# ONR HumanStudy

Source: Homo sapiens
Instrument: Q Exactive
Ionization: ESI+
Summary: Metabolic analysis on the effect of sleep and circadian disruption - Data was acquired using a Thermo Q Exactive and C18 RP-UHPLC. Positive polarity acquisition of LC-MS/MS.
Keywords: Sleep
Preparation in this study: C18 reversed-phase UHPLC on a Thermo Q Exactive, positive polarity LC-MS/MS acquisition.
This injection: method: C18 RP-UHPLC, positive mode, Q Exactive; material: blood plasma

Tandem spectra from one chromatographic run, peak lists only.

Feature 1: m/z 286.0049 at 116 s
high [above 30% of base peak]: 199.028, 262.989, 280.999, 181.017
mid [10-30%]: 217.038, 244.979
low [below 10%]: 200.031, 184.004, 183.035, 263.997, 201.046, 282.007, 262.963, 163.008, 165.994, 56.965, 182.022, 264.988

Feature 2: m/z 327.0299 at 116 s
high [above 30% of base peak]: 262.989, 199.028, 280.999, 181.017
mid [10-30%]: 286.004, 244.978, 304.015, 217.038
low [below 10%]: 263.992, 206.011, 200.031, 282.007, 224.025, 280.970, 163.008, 283.001, 182.023, 183.035

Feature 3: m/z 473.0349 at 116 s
high [above 30% of base peak]: 262.989, 281.004, 199.028, 353.043
mid [10-30%]: 212.122, 244.982, 181.019
low [below 10%]: 335.028, 371.055, 263.996, 129.103, 143.031, 173.096, 299.015, 50.001

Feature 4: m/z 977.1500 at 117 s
high [above 30% of base peak]: 279.090, 301.072, 232.985
mid [10-30%]: 204.047, 280.097
low [below 10%]: 156.013, 302.078, 301.041, 124.088, 398.066, 127.008, 77.019, 84.020

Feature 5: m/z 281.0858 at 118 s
high [above 30% of base peak]: 206.039, 124.087, 281.086, 205.047, 204.044, 158.007, 108.044, 125.091
mid [10-30%]: 156.011, 157.015, 92.049, 109.048, 214.116
low [below 10%]: 207.042, 93.052, 213.113, 122.071, 68.050

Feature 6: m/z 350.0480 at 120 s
high [above 30% of base peak]: 262.989, 280.999, 199.028, 181.020
mid [10-30%]: 286.010, 304.015, 217.039, 244.978
low [below 10%]: 282.008, 299.015, 263.996, 308.972, 200.033, 262.963, 163.008, 201.046, 287.011, 283.001

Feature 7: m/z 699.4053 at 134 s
high [above 30% of base peak]: 202.107, 216.123
mid [10-30%]: 123.118, 145.051, 84.082
low [below 10%]: 159.066, 203.113, 623.773, 166.161, 329.269, 81.071, 102.093, 468.442, 70.066, 103.926, 87.999

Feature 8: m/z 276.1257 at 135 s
high [above 30% of base peak]: 213.923, 276.125
mid [10-30%]: 231.933, 132.013, 212.114, 236.942, 183.912, 230.121, 154.123
low [below 10%]: 201.926, 258.115, 254.914, 55.935, 97.012, 195.087, 109.102, 234.955, 203.942

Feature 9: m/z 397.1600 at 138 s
high [above 30% of base peak]: 397.160
low [below 10%]: 361.184, 337.207, 86.097, 71.086

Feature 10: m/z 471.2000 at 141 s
high [above 30% of base peak]: 471.197
low [below 10%]: 156.077, 108.044, 311.079, 435.220, 353.090, 318.067, 218.026, 254.104, 156.013, 124.040, 122.061, 336.078, 252.088, 286.093, 124.988, 245.105, 295.351

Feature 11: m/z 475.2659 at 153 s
high [above 30% of base peak]: 102.091
mid [10-30%]: 475.273, 123.118
low [below 10%]: 274.789, 328.965, 248.064

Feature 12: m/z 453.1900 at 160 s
high [above 30% of base peak]: 453.186
low [below 10%]: 184.076, 305.710, 115.040, 86.097, 135.136, 77.052, 83.063
